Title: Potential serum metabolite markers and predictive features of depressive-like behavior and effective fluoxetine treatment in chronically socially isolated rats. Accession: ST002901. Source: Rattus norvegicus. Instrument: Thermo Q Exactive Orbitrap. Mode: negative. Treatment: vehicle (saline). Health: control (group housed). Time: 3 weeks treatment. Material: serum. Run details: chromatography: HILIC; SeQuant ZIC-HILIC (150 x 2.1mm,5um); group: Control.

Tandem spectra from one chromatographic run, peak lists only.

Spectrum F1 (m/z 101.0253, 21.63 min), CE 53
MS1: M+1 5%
82.8748:100
80.9928:97
75.0507:91
84.0100:87
88.0337:85
70.9471:83
73.0292:82
65.9106:81
79.0234:81
79.9536:81
77.8938:80
66.9253:79
51.0217:78
54.0175:78
73.9187:78
67.0663:77
55.9324:77
68.8874:76
60.9530:76
58.0530:74
61.9681:73
63.9370:73

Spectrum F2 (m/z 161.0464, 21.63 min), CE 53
91.9735:100
96.2782:96
136.3813:85
92.6748:76
132.7825:75
54.4381:70
68.5075:67
63.5361:66
75.7132:64
57.8160:63
74.5898:60
78.9987:60

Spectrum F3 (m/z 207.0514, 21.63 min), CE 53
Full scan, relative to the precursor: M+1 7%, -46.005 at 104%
92.8887:100
132.7575:96
98.6100:95
92.7658:91
146.5717:90
111.5233:89
126.0587:88
74.2457:86
63.6611:80
56.2853:75
61.9545:73
63.8130:70

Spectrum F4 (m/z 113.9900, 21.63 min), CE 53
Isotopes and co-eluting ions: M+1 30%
80.2003:100
65.6756:94
53.8656:91
58.8798:89

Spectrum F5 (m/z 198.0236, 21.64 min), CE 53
61.9883:100
198.0237:94
63.9624:67
114.0308:66
52.9837:61
54.0788:53
57.0219:52

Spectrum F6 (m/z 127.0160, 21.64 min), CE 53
82.9466:100
68.2558:33
68.7894:30
77.5627:27
64.6814:25
62.3595:23
56.8829:22

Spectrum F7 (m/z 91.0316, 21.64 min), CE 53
91.0295:100
62.2979:52
56.1465:46
61.0226:45
57.1521:44
60.3658:43

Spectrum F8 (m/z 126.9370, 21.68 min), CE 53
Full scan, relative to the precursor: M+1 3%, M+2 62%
82.9466:100
77.6072:22
68.6217:21
86.4585:20
97.5470:20
63.9474:20
59.5828:19
65.6267:18

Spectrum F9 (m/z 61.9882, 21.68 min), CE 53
61.9883:100

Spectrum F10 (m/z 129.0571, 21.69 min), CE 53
84.9437:100
127.0024:33
73.2352:32
62.0762:28
60.5648:28

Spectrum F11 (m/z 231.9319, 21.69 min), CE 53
181.2352:100
112.8976:84
69.0096:82
90.0691:81

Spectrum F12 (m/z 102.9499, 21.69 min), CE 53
59.0136:100
73.0297:35
57.0345:28
67.0624:26

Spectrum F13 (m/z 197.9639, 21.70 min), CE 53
61.9883:100
63.9623:42
91.9775:35
50.9940:34
50.9965:33

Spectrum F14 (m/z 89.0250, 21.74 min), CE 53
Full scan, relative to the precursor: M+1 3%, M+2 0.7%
89.0252:100
71.0139:3
87.0094:2

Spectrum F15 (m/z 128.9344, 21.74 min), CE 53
84.9438:100
65.1004:22
78.6750:21
59.0770:20
77.5595:18
54.2608:18

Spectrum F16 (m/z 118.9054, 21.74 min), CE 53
91.6880:100
116.7664:95
73.0606:89
87.9728:84
70.6014:81

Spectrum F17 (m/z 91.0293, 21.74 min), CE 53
91.0297:100
62.2489:31
58.2103:29

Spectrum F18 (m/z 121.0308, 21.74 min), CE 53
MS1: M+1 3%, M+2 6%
121.0309:100
62.7681:9
78.4852:9
92.5456:9
85.6643:8
55.5757:8
80.7474:8

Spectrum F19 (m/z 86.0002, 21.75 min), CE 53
86.0003:100
66.2853:71
68.6126:58
51.8504:56

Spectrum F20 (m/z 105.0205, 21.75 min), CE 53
59.0138:100
89.7888:83
90.9489:75
73.6222:74
81.1203:67
53.4273:66
50.0449:57

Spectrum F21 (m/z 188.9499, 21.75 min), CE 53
144.9606:100
54.0737:95
84.0993:89
50.9277:87
53.0780:78

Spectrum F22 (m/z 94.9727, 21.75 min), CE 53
91.9731:100
55.4168:92
59.9868:83
57.1926:79

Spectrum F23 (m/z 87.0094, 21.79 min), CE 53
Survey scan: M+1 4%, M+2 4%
87.0095:100
68.2315:29
65.4748:25

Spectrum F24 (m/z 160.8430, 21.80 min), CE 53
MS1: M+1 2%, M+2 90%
160.8432:100
112.3273:9
67.6785:9
54.7419:9
56.0766:8
54.3724:7

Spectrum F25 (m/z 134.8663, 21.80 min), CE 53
134.8668:100
89.0251:6
106.6577:6
70.3998:5
62.2510:5
58.3227:5
83.9985:5
94.8343:5
74.1301:5
80.3314:4
52.7654:4
65.1796:4

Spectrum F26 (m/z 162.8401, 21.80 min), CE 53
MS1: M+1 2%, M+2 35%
162.8403:100
97.0089:13
114.6047:13
119.5060:12
71.3189:12
64.3202:12
78.0811:11

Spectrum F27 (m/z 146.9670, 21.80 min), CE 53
61.9883:100
87.9259:7
89.0250:6
102.9501:5

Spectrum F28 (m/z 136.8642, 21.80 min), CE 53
136.8640:100
93.0353:76
69.9705:16
96.0538:14
52.0327:13

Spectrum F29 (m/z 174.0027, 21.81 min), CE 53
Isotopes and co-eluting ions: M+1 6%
61.9882:100
146.9254:8
91.9749:7

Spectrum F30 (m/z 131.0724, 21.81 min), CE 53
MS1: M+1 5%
131.0730:100
85.0662:92
56.0222:70
68.0730:65

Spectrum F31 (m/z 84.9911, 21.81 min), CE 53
84.9912:100
51.4862:47
57.3594:47
53.0296:47
80.0059:47
57.4958:46
56.4413:45
60.2392:44
50.6954:43
51.7539:42
52.3007:40

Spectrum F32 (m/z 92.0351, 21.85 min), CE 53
92.0354:100
88.3756:5
66.2365:5
76.2342:5
80.8109:4
79.0174:4
82.9891:4

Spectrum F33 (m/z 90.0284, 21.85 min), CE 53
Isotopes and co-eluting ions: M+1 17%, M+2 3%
90.0284:100
61.4915:5
73.7273:5
54.6381:5
56.5011:5
57.1750:5
55.5750:5

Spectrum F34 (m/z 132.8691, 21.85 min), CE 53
132.8692:100
107.6703:7
67.5033:6
125.9635:6
66.2436:6

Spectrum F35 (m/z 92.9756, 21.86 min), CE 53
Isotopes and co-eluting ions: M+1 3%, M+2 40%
83.2637:100
51.0749:85
54.6055:79
50.0856:70

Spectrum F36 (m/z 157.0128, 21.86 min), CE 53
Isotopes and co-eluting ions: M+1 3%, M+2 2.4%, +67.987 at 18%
89.0250:100
100.2726:25
119.3684:23
120.2452:23
103.5163:22
90.9175:20
72.7170:20
96.2891:18
57.7103:17
50.9875:16

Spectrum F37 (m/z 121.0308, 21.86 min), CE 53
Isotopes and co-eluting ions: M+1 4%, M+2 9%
61.9884:100
94.0307:59
97.4819:47
87.5769:46
56.9771:39
52.4624:38
52.4236:36

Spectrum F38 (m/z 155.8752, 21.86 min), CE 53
57.9755:100
63.4713:16
69.9557:15
75.2277:14
56.1464:13
57.3269:13
56.5432:13

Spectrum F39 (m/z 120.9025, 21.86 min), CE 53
86.6181:100
72.0549:89
65.6788:86
65.5900:85
60.1164:77
57.2488:72

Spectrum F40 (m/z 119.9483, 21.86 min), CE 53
61.9883:100
97.4898:18
81.9879:16
67.3154:16
97.2754:15
66.6134:14

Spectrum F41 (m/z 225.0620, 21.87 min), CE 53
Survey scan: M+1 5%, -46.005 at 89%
91.9740:100
195.8269:92
71.9540:87
201.2219:85
96.0459:75

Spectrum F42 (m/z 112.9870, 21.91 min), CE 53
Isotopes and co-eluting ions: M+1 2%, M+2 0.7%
68.9958:100
112.9873:4
87.5814:3
81.4456:3
81.3905:3
66.8539:3
64.2945:2
54.3184:2

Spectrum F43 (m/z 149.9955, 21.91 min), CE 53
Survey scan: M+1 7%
106.0057:100
68.4121:85
72.7341:82
52.0329:81
91.9742:78
62.4985:73

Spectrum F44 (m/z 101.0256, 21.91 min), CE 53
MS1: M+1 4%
91.3504:100
59.0139:86
87.5063:77
67.6686:74
72.1745:71
74.9308:69
83.9343:67
63.6533:67
70.8055:64
68.7763:61

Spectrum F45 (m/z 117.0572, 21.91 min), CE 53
99.9270:100
111.0277:42
73.0294:38
50.0503:31

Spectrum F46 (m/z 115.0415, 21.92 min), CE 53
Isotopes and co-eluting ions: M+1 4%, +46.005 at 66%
52.6481:100
80.0900:100
80.4750:98
91.3963:95
58.2528:88
61.0629:84

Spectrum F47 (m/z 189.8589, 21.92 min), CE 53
140.4450:100
101.6261:93
134.0334:86
69.8400:82
56.7200:79
68.5554:78
95.3930:76
57.5362:73
58.8833:69

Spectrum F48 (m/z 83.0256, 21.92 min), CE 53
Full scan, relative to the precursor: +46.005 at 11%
83.0256:100
70.6754:47
51.5696:36

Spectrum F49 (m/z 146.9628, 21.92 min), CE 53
61.9882:100
102.9498:7
89.0249:5
118.9679:4
63.9706:4
64.0196:4

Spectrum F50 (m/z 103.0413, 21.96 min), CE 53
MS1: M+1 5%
59.0137:100
103.0413:51
73.0297:30
100.9072:29

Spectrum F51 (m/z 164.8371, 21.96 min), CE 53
164.8372:100
88.7862:43
129.8747:39
61.1151:36

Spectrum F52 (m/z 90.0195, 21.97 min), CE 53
76.8911:100
61.9874:92
64.9352:92

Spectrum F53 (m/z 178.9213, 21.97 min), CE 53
81.5652:100
105.9432:99
51.2530:95
80.7970:92
72.8036:83
60.3580:80

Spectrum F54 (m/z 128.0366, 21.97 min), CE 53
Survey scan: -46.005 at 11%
128.0366:100
99.0476:87
91.9746:80
58.0874:56

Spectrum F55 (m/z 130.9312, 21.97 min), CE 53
85.0667:100
103.6870:65

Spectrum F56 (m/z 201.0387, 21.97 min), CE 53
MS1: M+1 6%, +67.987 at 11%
89.0250:100
87.1610:44
129.5749:44
91.9742:39
86.5945:36
75.6805:36

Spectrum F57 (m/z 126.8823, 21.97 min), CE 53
82.9465:100
117.9646:23
89.9145:22
91.0420:20
82.9425:19
98.9675:18

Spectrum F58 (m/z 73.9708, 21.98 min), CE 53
70.0352:100
52.3079:88

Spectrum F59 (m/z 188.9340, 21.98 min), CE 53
144.9606:100
103.0474:72
77.0271:69
77.9042:67
57.0808:63

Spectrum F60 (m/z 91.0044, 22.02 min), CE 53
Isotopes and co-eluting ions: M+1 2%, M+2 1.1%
75.1457:100
69.4162:83
67.2181:83

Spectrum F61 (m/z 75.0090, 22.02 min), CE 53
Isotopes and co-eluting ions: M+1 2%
75.0091:100
61.2771:7
54.1514:7

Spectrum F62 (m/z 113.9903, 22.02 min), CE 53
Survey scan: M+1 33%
96.7497:100
79.6710:93
52.0844:84

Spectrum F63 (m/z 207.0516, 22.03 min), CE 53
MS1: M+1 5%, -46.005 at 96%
118.5316:100
61.7722:84
95.4787:78
